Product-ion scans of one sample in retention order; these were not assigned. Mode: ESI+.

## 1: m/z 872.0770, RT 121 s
moz = 177.044 y = 644, moz = 179.041 y = 599, moz = 231.879 y = 280, moz = 283.050 y = 537, moz = 285.047 y = 724, moz = 287.044 y = 266, moz = 336.052 y = 463, moz = 338.050 y = 999, moz = 340.046 y = 749, moz = 391.056 y = 405

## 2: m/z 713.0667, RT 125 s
moz = 88.064 y = 107, moz = 177.043 y = 833, moz = 179.040 y = 999, moz = 181.037 y = 222, moz = 283.049 y = 387, moz = 285.046 y = 959, moz = 287.043 y = 527, moz = 336.052 y = 130, moz = 338.050 y = 513, moz = 340.047 y = 422

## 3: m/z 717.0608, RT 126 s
moz = 177.043 y = 379, moz = 179.040 y = 999, moz = 181.037 y = 539, moz = 283.049 y = 103, moz = 285.046 y = 573, moz = 287.043 y = 893, moz = 289.040 y = 445, moz = 338.050 y = 188, moz = 340.047 y = 498, moz = 342.044 y = 394

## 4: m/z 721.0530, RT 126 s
moz = 179.040 y = 691, moz = 181.038 y = 937, moz = 183.035 y = 327, moz = 285.046 y = 179, moz = 287.043 y = 758, moz = 289.040 y = 999, moz = 291.038 y = 351, moz = 340.048 y = 220, moz = 342.045 y = 477, moz = 344.041 y = 346

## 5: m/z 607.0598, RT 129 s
moz = 88.064 y = 197, moz = 177.043 y = 634, moz = 179.040 y = 999, moz = 181.038 y = 290, moz = 283.051 y = 215, moz = 285.046 y = 628, moz = 287.043 y = 417, moz = 338.050 y = 310, moz = 340.046 y = 460, moz = 342.044 y = 219

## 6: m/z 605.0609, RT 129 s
moz = 88.064 y = 191, moz = 177.044 y = 999, moz = 179.040 y = 993, moz = 181.037 y = 85, moz = 283.050 y = 460, moz = 285.047 y = 663, moz = 287.044 y = 371, moz = 336.054 y = 257, moz = 338.050 y = 482, moz = 340.046 y = 358

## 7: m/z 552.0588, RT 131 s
moz = 88.064 y = 100, moz = 177.043 y = 999, moz = 179.041 y = 978, moz = 181.038 y = 257, moz = 283.050 y = 374, moz = 285.046 y = 840, moz = 287.043 y = 387, moz = 336.052 y = 131, moz = 338.050 y = 616, moz = 340.050 y = 404

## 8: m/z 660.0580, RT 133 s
moz = 88.064 y = 168, moz = 177.043 y = 537, moz = 179.040 y = 999, moz = 181.038 y = 210, moz = 283.050 y = 257, moz = 285.046 y = 907, moz = 287.044 y = 511, moz = 338.052 y = 441, moz = 340.046 y = 427, moz = 342.043 y = 73

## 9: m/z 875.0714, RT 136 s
moz = 177.044 y = 559, moz = 179.041 y = 685, moz = 233.876 y = 524, moz = 285.047 y = 759, moz = 287.044 y = 597, moz = 338.049 y = 902, moz = 340.047 y = 999, moz = 342.045 y = 438, moz = 392.051 y = 313, moz = 393.050 y = 500

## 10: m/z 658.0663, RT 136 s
moz = 88.064 y = 137, moz = 177.043 y = 999, moz = 179.040 y = 580, moz = 181.038 y = 53, moz = 283.049 y = 463, moz = 285.046 y = 794, moz = 287.044 y = 222, moz = 336.054 y = 227, moz = 338.051 y = 485, moz = 340.047 y = 219

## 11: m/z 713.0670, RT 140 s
moz = 88.064 y = 91, moz = 177.043 y = 778, moz = 179.040 y = 881, moz = 181.037 y = 231, moz = 283.049 y = 371, moz = 285.046 y = 999, moz = 287.043 y = 500, moz = 336.053 y = 117, moz = 338.050 y = 510, moz = 340.047 y = 410

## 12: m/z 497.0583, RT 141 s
moz = 88.064 y = 301, moz = 99.984 y = 52, moz = 124.094 y = 51, moz = 177.043 y = 999, moz = 179.041 y = 472, moz = 249.239 y = 63, moz = 285.049 y = 68, moz = 439.276 y = 55, moz = 471.451 y = 62

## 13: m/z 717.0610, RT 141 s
moz = 177.043 y = 369, moz = 179.040 y = 999, moz = 181.037 y = 545, moz = 285.046 y = 559, moz = 287.043 y = 878, moz = 289.040 y = 446, moz = 338.050 y = 185, moz = 340.047 y = 408, moz = 342.044 y = 373, moz = 344.041 y = 101

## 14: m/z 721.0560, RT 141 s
moz = 179.041 y = 715, moz = 181.037 y = 906, moz = 183.035 y = 210, moz = 285.047 y = 186, moz = 287.044 y = 715, moz = 289.040 y = 999, moz = 291.038 y = 284, moz = 340.047 y = 229, moz = 342.044 y = 450, moz = 344.040 y = 340

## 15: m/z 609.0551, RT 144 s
moz = 90.061 y = 71, moz = 177.043 y = 466, moz = 179.041 y = 999, moz = 181.038 y = 667, moz = 285.046 y = 513, moz = 287.043 y = 946, moz = 289.040 y = 296, moz = 338.051 y = 218, moz = 340.048 y = 500, moz = 342.045 y = 307

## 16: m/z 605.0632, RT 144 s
moz = 88.063 y = 171, moz = 177.043 y = 976, moz = 179.041 y = 940, moz = 181.037 y = 173, moz = 283.049 y = 521, moz = 285.046 y = 999, moz = 287.043 y = 416, moz = 336.052 y = 301, moz = 338.050 y = 803, moz = 340.047 y = 499

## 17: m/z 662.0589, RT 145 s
moz = 177.043 y = 379, moz = 179.040 y = 999, moz = 181.037 y = 367, moz = 283.048 y = 99, moz = 285.046 y = 631, moz = 287.043 y = 659, moz = 289.041 y = 252, moz = 338.050 y = 248, moz = 340.049 y = 511, moz = 342.045 y = 210

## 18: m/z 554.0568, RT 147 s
moz = 177.043 y = 475, moz = 179.040 y = 999, moz = 181.038 y = 365, moz = 283.049 y = 148, moz = 285.046 y = 499, moz = 287.043 y = 599, moz = 289.040 y = 205, moz = 338.049 y = 376, moz = 340.047 y = 358, moz = 342.045 y = 79

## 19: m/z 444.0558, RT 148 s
moz = 88.064 y = 94, moz = 128.966 y = 63, moz = 177.043 y = 999, moz = 179.041 y = 685, moz = 283.049 y = 310, moz = 285.046 y = 365, moz = 336.052 y = 84

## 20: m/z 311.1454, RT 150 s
moz = 137.046 y = 999, moz = 138.049 y = 45, moz = 180.088 y = 671, moz = 216.043 y = 27, moz = 280.297 y = 24

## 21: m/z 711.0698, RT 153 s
moz = 88.064 y = 93, moz = 177.043 y = 979, moz = 179.040 y = 587, moz = 181.037 y = 53, moz = 283.049 y = 648, moz = 285.046 y = 999, moz = 287.043 y = 266, moz = 336.053 y = 294, moz = 338.050 y = 586, moz = 340.047 y = 163

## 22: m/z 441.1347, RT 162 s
moz = 104.915 y = 24, moz = 104.923 y = 27, moz = 136.062 y = 127, moz = 136.820 y = 26, moz = 174.039 y = 999, moz = 222.944 y = 30, moz = 245.758 y = 30, moz = 290.086 y = 317, moz = 291.088 y = 43, moz = 310.815 y = 30

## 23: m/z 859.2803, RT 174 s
moz = 129.969 y = 42, moz = 152.056 y = 58, moz = 168.890 y = 46, moz = 174.039 y = 836, moz = 223.920 y = 43, moz = 245.852 y = 43, moz = 290.085 y = 999, moz = 291.087 y = 207, moz = 744.955 y = 58

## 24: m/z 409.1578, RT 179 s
moz = 112.050 y = 999, moz = 113.054 y = 42, moz = 152.057 y = 43, moz = 207.992 y = 197, moz = 251.981 y = 141, moz = 258.109 y = 22

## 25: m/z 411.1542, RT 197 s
moz = 104.107 y = 999, moz = 105.111 y = 30, moz = 112.051 y = 774, moz = 184.064 y = 345

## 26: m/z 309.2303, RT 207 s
moz = 81.900 y = 22, moz = 101.060 y = 118, moz = 179.004 y = 22, moz = 183.893 y = 23, moz = 190.855 y = 27, moz = 205.209 y = 22, moz = 286.920 y = 32, moz = 298.863 y = 26, moz = 309.231 y = 999

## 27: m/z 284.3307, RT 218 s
moz = 86.921 y = 17, moz = 89.060 y = 19, moz = 112.050 y = 21, moz = 152.057 y = 737, moz = 153.060 y = 35, moz = 197.128 y = 23, moz = 284.331 y = 999

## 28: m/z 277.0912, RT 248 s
moz = 132.006 y = 264, moz = 132.990 y = 125, moz = 150.017 y = 59, moz = 156.006 y = 159, moz = 173.033 y = 999, moz = 174.017 y = 29, moz = 174.038 y = 64, moz = 191.044 y = 516, moz = 214.060 y = 35, moz = 219.039 y = 281

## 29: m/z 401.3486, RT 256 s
moz = 240.232 y = 999, moz = 241.235 y = 198, moz = 343.297 y = 107

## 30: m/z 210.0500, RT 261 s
moz = 139.123 y = 523, moz = 167.154 y = 373, moz = 210.050 y = 999

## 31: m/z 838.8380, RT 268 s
moz = 90.977 y = 281, moz = 158.964 y = 373, moz = 226.952 y = 999, moz = 294.938 y = 40, moz = 362.926 y = 224, moz = 430.913 y = 133

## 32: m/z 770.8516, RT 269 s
moz = 90.977 y = 376, moz = 158.964 y = 543, moz = 226.952 y = 999, moz = 227.955 y = 42, moz = 294.939 y = 54, moz = 362.926 y = 245, moz = 430.914 y = 103

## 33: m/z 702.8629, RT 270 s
moz = 90.977 y = 343, moz = 158.964 y = 496, moz = 226.952 y = 999, moz = 227.955 y = 41, moz = 294.938 y = 52, moz = 362.926 y = 183, moz = 430.915 y = 49

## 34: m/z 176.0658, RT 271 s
moz = 84.870 y = 11, moz = 88.040 y = 15, moz = 118.086 y = 84, moz = 155.111 y = 15, moz = 176.066 y = 999

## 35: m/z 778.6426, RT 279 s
moz = 91.129 y = 37, moz = 122.924 y = 999, moz = 190.912 y = 83, moz = 206.886 y = 674, moz = 263.846 y = 56, moz = 274.873 y = 268, moz = 290.847 y = 492, moz = 343.029 y = 50

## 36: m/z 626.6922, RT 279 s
moz = 100.121 y = 22, moz = 101.124 y = 28, moz = 122.925 y = 999, moz = 127.940 y = 23, moz = 198.802 y = 24, moz = 206.886 y = 837, moz = 290.846 y = 503, moz = 374.065 y = 28

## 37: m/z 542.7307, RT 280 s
moz = 122.924 y = 999, moz = 123.928 y = 21, moz = 206.886 y = 700, moz = 290.847 y = 206

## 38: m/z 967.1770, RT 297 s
moz = 81.034 y = 999, moz = 92.996 y = 33, moz = 161.060 y = 30, moz = 207.076 y = 220, moz = 227.279 y = 27, moz = 304.341 y = 32, moz = 323.063 y = 132, moz = 425.279 y = 31

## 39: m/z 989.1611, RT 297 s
moz = 81.034 y = 203, moz = 121.027 y = 29, moz = 200.992 y = 368, moz = 219.004 y = 121, moz = 339.922 y = 31, moz = 345.046 y = 999, moz = 346.049 y = 66

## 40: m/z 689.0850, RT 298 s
moz = 81.034 y = 542, moz = 124.937 y = 472, moz = 155.877 y = 53, moz = 170.813 y = 61, moz = 207.076 y = 109, moz = 222.975 y = 326, moz = 240.984 y = 893, moz = 323.061 y = 68, moz = 367.028 y = 999, moz = 368.032 y = 75

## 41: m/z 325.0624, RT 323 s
moz = 112.051 y = 999, moz = 113.047 y = 110, moz = 113.054 y = 539, moz = 114.056 y = 26

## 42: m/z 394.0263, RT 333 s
moz = 81.968 y = 40, moz = 93.866 y = 43, moz = 178.784 y = 42, moz = 235.033 y = 259, moz = 251.026 y = 54, moz = 253.044 y = 334, moz = 254.046 y = 81, moz = 268.202 y = 51, moz = 296.049 y = 999, moz = 297.050 y = 259

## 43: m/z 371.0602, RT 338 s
moz = 81.034 y = 999, moz = 82.037 y = 58, moz = 112.936 y = 57, moz = 250.006 y = 62, moz = 268.264 y = 110, moz = 274.324 y = 62, moz = 312.023 y = 63, moz = 330.035 y = 228, moz = 348.044 y = 389, moz = 349.046 y = 97

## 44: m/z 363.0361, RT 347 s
moz = 112.099 y = 845, moz = 152.057 y = 277, moz = 172.029 y = 162, moz = 217.027 y = 192, moz = 243.006 y = 130, moz = 258.029 y = 116, moz = 302.019 y = 999, moz = 303.022 y = 189, moz = 346.010 y = 629, moz = 347.012 y = 145

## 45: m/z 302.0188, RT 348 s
moz = 112.099 y = 999, moz = 113.103 y = 60, moz = 114.936 y = 50, moz = 130.967 y = 53, moz = 172.029 y = 112, moz = 212.023 y = 62, moz = 217.027 y = 186, moz = 229.998 y = 60, moz = 243.007 y = 129, moz = 302.019 y = 160

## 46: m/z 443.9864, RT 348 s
moz = 112.099 y = 717, moz = 162.009 y = 130, moz = 172.029 y = 127, moz = 186.046 y = 91, moz = 217.027 y = 143, moz = 258.029 y = 124, moz = 302.019 y = 999, moz = 303.023 y = 210, moz = 346.010 y = 601, moz = 347.015 y = 143

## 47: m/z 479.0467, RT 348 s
moz = 112.099 y = 593, moz = 172.030 y = 226, moz = 186.046 y = 66, moz = 217.027 y = 55, moz = 229.998 y = 55, moz = 258.027 y = 65, moz = 302.018 y = 999, moz = 303.021 y = 97, moz = 346.009 y = 958, moz = 347.014 y = 237

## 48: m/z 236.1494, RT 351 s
moz = 191.082 y = 235, moz = 213.940 y = 51, moz = 236.149 y = 999

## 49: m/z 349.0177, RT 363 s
moz = 112.099 y = 131, moz = 159.006 y = 151, moz = 187.001 y = 152, moz = 199.049 y = 197, moz = 207.975 y = 190, moz = 233.043 y = 908, moz = 259.022 y = 189, moz = 261.037 y = 409, moz = 305.027 y = 632, moz = 349.018 y = 999

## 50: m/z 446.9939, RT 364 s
moz = 121.154 y = 34, moz = 125.161 y = 35, moz = 194.837 y = 37, moz = 233.043 y = 324, moz = 261.038 y = 164, moz = 305.027 y = 280, moz = 349.017 y = 999, moz = 350.021 y = 153, moz = 415.862 y = 38

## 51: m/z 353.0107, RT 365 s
moz = 123.982 y = 393, moz = 134.998 y = 539, moz = 167.972 y = 121, moz = 190.993 y = 99, moz = 207.019 y = 110, moz = 237.036 y = 835, moz = 251.009 y = 920, moz = 265.031 y = 369, moz = 309.020 y = 732, moz = 353.011 y = 999

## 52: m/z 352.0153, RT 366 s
moz = 203.042 y = 143, moz = 235.038 y = 262, moz = 236.040 y = 507, moz = 237.036 y = 999, moz = 262.020 y = 135, moz = 264.036 y = 287, moz = 265.030 y = 362, moz = 308.025 y = 612, moz = 309.020 y = 719, moz = 352.014 y = 793

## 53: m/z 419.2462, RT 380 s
moz = 109.062 y = 29, moz = 269.144 y = 287, moz = 270.127 y = 327, moz = 287.156 y = 999, moz = 288.158 y = 341

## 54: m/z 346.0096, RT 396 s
moz = 112.100 y = 999, moz = 113.102 y = 73, moz = 172.029 y = 107, moz = 186.046 y = 78, moz = 217.027 y = 101, moz = 230.000 y = 78, moz = 230.035 y = 72, moz = 243.007 y = 73, moz = 261.019 y = 87, moz = 302.018 y = 582

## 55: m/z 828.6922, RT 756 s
moz = 86.096 y = 74, moz = 95.086 y = 29, moz = 184.073 y = 790, moz = 252.268 y = 154, moz = 264.268 y = 999, moz = 265.272 y = 169, moz = 282.278 y = 66, moz = 630.621 y = 124, moz = 631.618 y = 64, moz = 648.628 y = 37

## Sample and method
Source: Homo sapiens
Acquired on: Q Exactive
Sample: material: sputum; aspergillus reads: present; treatment: tobramycin; extract: methanol, then water/methanol 4:1; method: HILIC positive DDA Q Exactive; clinical group: cystic fibrosis
Dataset: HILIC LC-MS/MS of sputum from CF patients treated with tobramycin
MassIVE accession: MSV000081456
